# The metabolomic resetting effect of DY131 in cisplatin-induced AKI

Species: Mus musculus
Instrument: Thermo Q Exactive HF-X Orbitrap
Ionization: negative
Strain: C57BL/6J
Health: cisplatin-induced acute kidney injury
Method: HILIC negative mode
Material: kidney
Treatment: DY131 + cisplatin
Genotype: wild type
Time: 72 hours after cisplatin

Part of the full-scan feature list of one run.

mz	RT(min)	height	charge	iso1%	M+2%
127.002	1.61	1.1e5	-	-	-
810.505	1.61	9.1e4	-	-	-
179.055	1.61	8.9e4	-	-	-
415.099	1.61	6.7e4	-	-	-
277.059	1.61	6.5e4	-	-	-
227.201	1.61	6.4e4	-	-	-
165.055	1.61	6.0e4	-	-	-
742.538	1.63	2.1e5	-	-	-
303.232	1.63	1.6e5	-	-	-
105.018	1.63	7.6e4	-	-	-
90.027	1.63	3.9e4	-	-	-
149.044	1.64	1.7e5	-	-	-
347.025	1.64	1.1e5	-	-	-
121.991	1.64	9.0e4	-	-	-
720.498	1.64	7.7e4	-	-	-
409.273	1.64	7.4e4	-	-	-
279.232	1.66	2.3e5	1	29	-
736.493	1.66	2.2e5	-	-	-
892.608	1.66	2.0e5	-	-	-
237.061	1.66	1.8e5	-	-	-
373.295	1.66	1.7e5	1	28	-
297.152	1.66	1.6e5	-	-	-
154.036	1.66	1.4e5	-	-	-
83.013	1.66	1.4e5	-	-	-
139.025	1.66	1.3e5	-	-	-
126.030	1.66	1.2e5	-	-	-
135.044	1.66	1.1e5	-	-	-
313.238	1.66	9.7e4	-	-	-
351.056	1.66	9.7e4	-	-	-
219.014	1.66	8.2e4	-	-	-
162.019	1.66	8.1e4	-	-	-
236.105	1.66	6.9e4	-	-	-
823.565	1.66	4.2e4	-	-	-
216.014	1.66	3.9e4	-	-	-
325.183	1.67	2.2e5	-	-	-
191.019	1.67	2.1e5	-	-	-
309.170	1.67	2.0e5	-	-	-
531.271	1.67	1.5e5	-	-	-
293.175	1.67	1.4e5	-	-	-
144.029	1.67	1.4e5	-	-	-
329.176	1.67	1.1e5	-	-	-
251.016	1.67	9.8e4	-	-	-
164.034	1.67	8.6e4	-	-	-
359.186	1.67	6.7e4	-	-	-
312.172	1.67	6.6e4	-	-	-
209.045	1.67	6.0e4	-	-	-
384.255	1.67	5.9e4	-	-	-
199.169	1.69	6.3e4	-	-	-
208.008	1.69	5.5e4	-	-	-
214.017	1.71	7.0e4	-	-	-
127.014	1.71	6.0e4	-	-	-
96.959	1.72	1.0e5	-	-	-
242.122	1.72	3.3e4	-	-	-
136.942	1.74	1.4e5	-	-	-
839.564	1.74	5.1e4	-	-	-
160.024	1.74	5.1e4	-	-	-
294.046	1.74	4.7e4	-	-	-
239.077	1.74	4.6e4	-	-	-
187.133	1.75	1.0e5	-	-	-
183.102	1.75	9.3e4	-	-	-
122.023	1.78	7.4e4	-	-	-
156.000	1.78	5.2e4	-	-	-
823.566	1.80	5.6e4	-	-	-
172.024	1.80	4.9e4	-	-	-
848.582	1.81	9.8e4	-	-	-
149.985	1.81	4.5e4	-	-	-
253.031	1.81	3.2e4	-	-	-
185.081	1.81	3.2e4	-	-	-
158.081	1.84	3.3e4	-	-	-
331.079	1.86	7.8e4	-	-	-
224.059	1.87	3.2e4	-	-	-
179.037	1.89	6.5e4	-	-	-
329.030	1.89	3.3e4	-	-	-
401.084	1.89	2.2e4	-	-	-
184.061	1.90	1.5e5	-	-	-
870.614	1.90	7.8e4	-	-	-
263.043	1.90	7.5e4	-	-	-
825.582	1.90	5.4e4	-	-	-
290.063	1.90	4.9e4	-	-	-
170.996	1.90	4.4e4	-	-	-
238.038	1.90	2.3e4	-	-	-
85.003	1.92	1.8e5	-	-	-
166.993	1.92	1.4e5	-	-	-
97.040	1.92	9.2e4	-	-	-
94.029	1.92	8.7e4	-	-	-
91.029	1.92	3.0e4	-	-	-
244.137	1.93	2.0e5	-	-	-
978.572	1.93	2.9e4	-	-	-
133.049	1.95	2.3e5	-	-	-
838.559	1.95	1.4e5	-	-	-
118.013	1.95	4.1e4	-	-	-
768.544	1.96	1.2e5	-	-	-
510.292	1.98	1.0e5	-	-	-
187.036	1.98	7.4e4	-	-	-
112.050	1.99	2.0e5	-	-	-
279.101	1.99	1.2e5	-	-	-
437.073	1.99	8.5e4	-	-	-
164.020	1.99	8.4e4	-	-	-
827.599	1.99	7.6e4	-	-	-
213.112	1.99	5.5e4	-	-	-
228.990	1.99	3.5e4	-	-	-
158.060	1.99	3.4e4	-	-	-
197.031	1.99	3.3e4	-	-	-
109.941	2.01	6.3e4	-	-	-
93.008	2.01	4.2e4	-	-	-
284.267	2.01	2.7e4	-	-	-
529.256	2.02	6.2e4	-	-	-
836.582	2.02	3.1e4	-	-	-
142.050	2.04	5.3e4	-	-	-
467.085	2.05	4.3e4	-	-	-
201.025	2.07	6.0e4	-	-	-
165.055	2.07	6.0e4	-	-	-
895.623	2.07	2.7e4	-	-	-
85.003	2.08	1.9e5	-	-	-
307.095	2.08	3.1e4	-	-	-
180.033	2.10	2.0e5	-	-	-
96.975	2.10	1.2e5	-	-	-
158.910	2.10	2.9e4	-	-	-
249.153	2.11	3.5e4	-	-	-
83.024	2.13	1.7e5	-	-	-
109.941	2.13	5.6e4	-	-	-
126.030	2.14	6.9e4	-	-	-
179.055	2.14	6.3e4	-	-	-
164.034	2.16	1.1e5	-	-	-
149.968	2.16	5.4e4	-	-	-
208.984	2.16	4.1e4	-	-	-
225.149	2.17	8.1e4	-	-	-
165.018	2.17	7.9e4	-	-	-
265.075	2.17	4.5e4	-	-	-
227.201	2.17	2.5e4	-	-	-
230.121	2.19	4.1e4	-	-	-
218.068	2.19	3.4e4	-	-	-
182.003	2.20	3.3e4	-	-	-
172.035	2.22	1.6e5	-	-	-
209.066	2.22	8.8e4	-	-	-
173.117	2.22	4.3e4	-	-	-
736.493	2.23	1.3e5	-	-	-
124.006	2.23	1.2e5	-	-	-
93.972	2.23	1.2e5	-	-	-
215.041	2.23	9.1e4	-	-	-
870.617	2.23	7.1e4	-	-	-
822.565	2.23	5.7e4	-	-	-
482.120	2.23	4.5e4	-	-	-
125.034	2.25	7.7e4	-	-	-
210.149	2.25	5.4e4	-	-	-
469.100	2.25	3.7e4	-	-	-
278.052	2.29	2.1e5	-	-	-
137.035	2.29	1.9e5	-	-	-
838.559	2.29	1.2e5	-	-	-
80.964	2.29	9.0e4	-	-	-
499.246	2.29	3.6e4	-	-	-
78.918	2.29	3.2e4	-	-	-
188.019	2.31	2.1e5	-	-	-
275.051	2.31	9.9e4	-	-	-
261.025	2.31	7.8e4	-	-	-
293.051	2.31	3.4e4	-	-	-
158.910	2.31	2.8e4	-	-	-
843.594	2.32	2.2e5	-	-	-
132.074	2.32	1.3e5	-	-	-
265.056	2.32	6.3e4	-	-	-
324.077	2.32	5.9e4	-	-	-
250.056	2.34	5.5e4	-	-	-
199.169	2.34	4.1e4	-	-	-
741.527	2.35	1.1e5	-	-	-
698.512	2.35	4.5e4	-	-	-
208.985	2.35	3.5e4	-	-	-
126.091	2.37	8.3e4	-	-	-
279.035	2.37	6.8e4	-	-	-
845.610	2.41	2.3e5	1	55	-
110.024	2.41	5.6e4	-	-	-
364.052	2.41	5.3e4	-	-	-
347.025	2.41	3.6e4	-	-	-
804.611	2.43	9.9e4	-	-	-
179.996	2.43	2.9e4	-	-	-
802.595	2.45	1.7e5	-	-	-
158.060	2.45	5.2e4	-	-	-
164.001	2.46	1.9e5	-	-	-
126.030	2.46	9.9e4	-	-	-
191.979	2.46	8.7e4	-	-	-
715.512	2.46	7.5e4	-	-	-
511.303	2.46	6.6e4	-	-	-
196.010	2.46	5.1e4	-	-	-
265.074	2.46	4.3e4	-	-	-
381.078	2.46	4.1e4	-	-	-
930.571	2.46	3.5e4	-	-	-
701.531	2.46	3.1e4	-	-	-
718.539	2.48	3.4e4	-	-	-
72.008	2.48	2.5e4	-	-	-
351.056	2.48	2.5e4	-	-	-
97.040	2.49	9.8e4	-	-	-
227.201	2.49	3.3e4	-	-	-
448.246	2.49	2.8e4	-	-	-
742.538	2.51	2.0e5	1	41	-
700.527	2.51	6.9e4	-	-	-
803.601	2.51	6.8e4	-	-	-
258.025	2.51	5.4e4	-	-	-
88.003	2.52	2.3e5	-	-	-
130.013	2.52	1.2e5	-	-	-
182.012	2.52	8.8e4	-	-	-
213.016	2.52	3.3e4	-	-	-
112.014	2.54	1.8e5	-	-	-
226.996	2.54	1.5e5	-	-	-
790.561	2.54	1.1e5	-	-	-
139.937	2.54	7.7e4	-	-	-
734.476	2.54	5.9e4	-	-	-
470.855	2.54	4.0e4	-	-	-
219.175	2.54	2.5e4	-	-	-
226.012	2.55	1.6e5	-	-	-
714.506	2.57	1.4e5	-	-	-
276.036	2.57	5.8e4	-	-	-
124.039	2.57	5.2e4	-	-	-
267.108	2.57	4.0e4	-	-	-
256.191	2.58	8.4e4	-	-	-
330.046	2.58	6.1e4	-	-	-
716.522	2.58	5.8e4	-	-	-
340.088	2.58	3.1e4	-	-	-
156.990	2.60	1.4e5	-	-	-
237.061	2.60	1.2e5	-	-	-
248.079	2.60	6.3e4	-	-	-
94.029	2.60	6.1e4	-	-	-
723.979	2.60	3.9e4	-	-	-
780.520	2.60	3.9e4	-	-	-
202.090	2.61	1.8e5	-	-	-
299.098	2.61	1.6e5	-	-	-
121.998	2.61	1.5e5	-	-	-
136.942	2.61	1.4e5	-	-	-
84.008	2.61	1.2e5	-	-	-
437.074	2.61	1.2e5	-	-	-
179.037	2.61	9.3e4	-	-	-
253.031	2.61	8.2e4	-	-	-
192.050	2.61	8.2e4	-	-	-
218.006	2.61	5.6e4	-	-	-
251.078	2.61	5.6e4	-	-	-
228.993	2.61	5.4e4	-	-	-
239.077	2.61	5.2e4	-	-	-
735.481	2.61	4.7e4	-	-	-
323.088	2.63	1.8e5	-	-	-
189.052	2.63	1.3e5	-	-	-
755.487	2.63	1.2e5	-	-	-
254.015	2.63	1.1e5	-	-	-
139.001	2.63	1.1e5	-	-	-
331.054	2.63	6.8e4	-	-	-
228.009	2.63	5.9e4	-	-	-
162.040	2.63	5.9e4	-	-	-
235.973	2.63	4.3e4	-	-	-
131.993	2.64	1.5e5	-	-	-
234.061	2.64	1.2e5	-	-	-
476.278	2.64	1.1e5	-	-	-
238.144	2.66	5.8e4	-	-	-
532.275	2.67	1.6e5	-	-	-
499.246	2.67	5.4e4	-	-	-
142.050	2.67	5.0e4	-	-	-
112.050	2.69	2.1e5	-	-	-
936.574	2.69	1.7e5	1	69	-
143.107	2.69	1.2e5	-	-	-
271.076	2.69	9.5e4	-	-	-
737.475	2.69	9.3e4	-	-	-
226.144	2.69	6.2e4	-	-	-
156.000	2.69	5.5e4	-	-	-
872.582	2.70	2.3e5	-	-	-
267.108	2.73	1.9e5	-	-	-
187.087	2.75	1.5e5	-	-	-
244.976	2.75	1.0e5	-	-	-
529.256	2.76	2.0e5	-	-	-
810.506	2.76	1.4e5	-	-	-
228.160	2.76	1.0e5	-	-	-
154.036	2.78	9.7e4	-	-	-
170.020	2.78	9.0e4	-	-	-
245.093	2.79	1.7e5	-	-	-
164.020	2.81	6.0e4	-	-	-
236.105	2.81	5.3e4	-	-	-
312.172	2.81	5.0e4	-	-	-
726.544	2.82	2.0e5	-	-	-
114.018	2.82	1.8e5	-	-	-
479.277	2.82	1.6e5	-	-	-
303.232	2.82	7.8e4	-	-	-
138.969	2.82	6.5e4	-	-	-
302.917	2.84	1.8e5	-	-	-
207.024	2.84	7.1e4	-	-	-
481.257	2.84	6.5e4	-	-	-
92.024	2.84	5.1e4	-	-	-
172.024	2.84	4.4e4	-	-	-
300.920	2.85	1.5e5	-	-	-
469.099	2.85	1.3e5	-	-	-
256.236	2.85	6.0e4	-	-	-
156.000	2.85	4.5e4	-	-	-
157.122	2.86	1.5e5	-	-	-
204.066	2.86	8.7e4	-	-	-
224.165	2.86	6.1e4	-	-	-
226.996	2.86	5.1e4	-	-	-
237.061	2.86	3.8e4	-	-	-
131.993	2.88	9.6e4	-	-	-
179.037	2.88	7.5e4	-	-	-
210.023	2.88	5.5e4	-	-	-
128.034	2.89	1.7e5	-	-	-
1008.592	2.91	2.0e5	-	-	-
1010.605	2.91	1.7e5	-	-	-
73.028	2.91	5.7e4	-	-	-
191.978	2.92	1.4e5	-	-	-
289.067	2.92	1.3e5	-	-	-
420.053	2.94	1.6e5	-	-	-
378.117	2.94	1.2e5	-	-	-
455.177	2.94	1.0e5	-	-	-
167.118	2.94	9.4e4	-	-	-
465.099	2.95	2.2e5	-	-	-
164.034	2.95	2.1e5	-	-	-
497.287	2.95	1.6e5	-	-	-
130.086	2.95	1.1e5	-	-	-
96.959	2.95	9.6e4	-	-	-
765.508	2.95	7.8e4	-	-	-
401.051	2.97	1.9e5	-	-	-
161.045	2.97	1.2e5	-	-	-
136.942	2.97	1.1e5	-	-	-
144.029	2.98	7.3e4	-	-	-
592.364	3.01	1.3e5	2	92	-
450.206	3.03	2.2e5	-	-	-
100.003	3.03	1.4e5	-	-	-
379.100	3.04	2.0e5	-	-	-
167.020	3.04	8.1e4	-	-	-
792.527	3.06	2.1e5	-	-	-
764.522	3.09	2.0e5	-	-	-
794.545	3.09	1.9e5	-	-	-
185.021	3.09	1.7e5	-	-	-
107.035	3.09	1.6e5	-	-	-
78.958	3.09	1.3e5	-	-	-
816.529	3.09	1.1e5	-	-	-
266.089	3.10	2.0e5	-	-	-
840.531	3.10	1.5e5	-	-	-
847.641	3.16	1.6e5	-	-	-
115.003	3.16	9.0e4	-	-	-
845.630	3.18	1.9e5	-	-	-
329.482	3.18	8.2e4	-	-	-
125.945	3.19	1.9e5	-	-	-
397.178	3.19	9.3e4	-	-	-
70.945	3.21	1.7e5	-	-	-
72.942	3.21	1.3e5	-	-	-
145.991	3.21	9.6e4	-	-	-
321.094	3.22	2.3e5	-	-	-
359.186	3.22	1.3e5	-	-	-
149.044	3.24	1.7e5	-	-	-
210.982	3.24	1.5e5	-	-	-
819.615	3.24	1.2e5	-	-	-
233.005	3.24	4.6e4	-	-	-
848.645	3.24	4.3e4	-	-	-
186.113	3.25	1.7e5	-	-	-
168.913	3.25	1.6e5	-	-	-
255.048	3.25	1.5e5	-	-	-
184.097	3.25	1.4e5	-	-	-
145.013	3.25	8.9e4	-	-	-
163.983	3.25	4.6e4	-	-	-
210.023	3.27	1.1e5	-	-	-
253.092	3.27	1.0e5	-	-	-
137.939	3.28	2.2e5	-	-	-
326.111	3.28	1.5e5	-	-	-
552.273	3.28	1.4e5	-	-	-
88.003	3.28	1.0e5	-	-	-
297.152	3.28	8.6e4	-	-	-
178.050	3.28	7.5e4	-	-	-
144.029	3.28	6.3e4	-	-	-
83.024	3.28	6.1e4	-	-	-
231.969	3.28	5.0e4	-	-	-
283.083	3.28	4.8e4	-	-	-
138.952	3.28	4.2e4	-	-	-
155.982	3.30	1.1e5	-	-	-
764.557	3.30	1.0e5	-	-	-
146.024	3.30	6.3e4	-	-	-
124.006	3.30	5.7e4	-	-	-
687.543	3.31	1.9e5	-	-	-
606.378	3.31	9.0e4	2	66	-
191.979	3.31	6.4e4	-	-	-
80.964	3.31	6.0e4	-	-	-
365.121	3.31	5.3e4	-	-	-
107.035	3.31	4.6e4	-	-	-
138.969	3.31	3.8e4	-	-	-
256.013	3.33	2.1e5	-	-	-
180.027	3.33	2.1e5	-	-	-
219.038	3.33	2.0e5	-	-	-
197.056	3.33	1.9e5	-	-	-
276.072	3.33	1.7e5	-	-	-
798.576	3.33	1.5e5	1	60	-
179.037	3.33	1.1e5	-	-	-
342.094	3.33	1.1e5	-	-	-
147.029	3.33	9.6e4	-	-	-
685.529	3.33	9.5e4	-	-	-
157.122	3.33	8.9e4	-	-	-
78.958	3.33	8.4e4	-	-	-
207.024	3.33	6.9e4	-	-	-
125.034	3.33	6.4e4	-	-	-
479.278	3.33	5.5e4	-	-	-
158.060	3.33	4.9e4	-	-	-
303.083	3.33	4.2e4	-	-	-
303.232	3.34	1.8e5	-	-	-
131.034	3.34	1.5e5	-	-	-
194.012	3.34	6.7e4	-	-	-
289.067	3.34	5.3e4	-	-	-
167.118	3.34	5.0e4	-	-	-
281.248	3.36	2.4e5	-	-	-
174.991	3.36	1.1e5	-	-	-
159.029	3.36	9.6e4	-	-	-
240.036	3.36	9.2e4	-	-	-
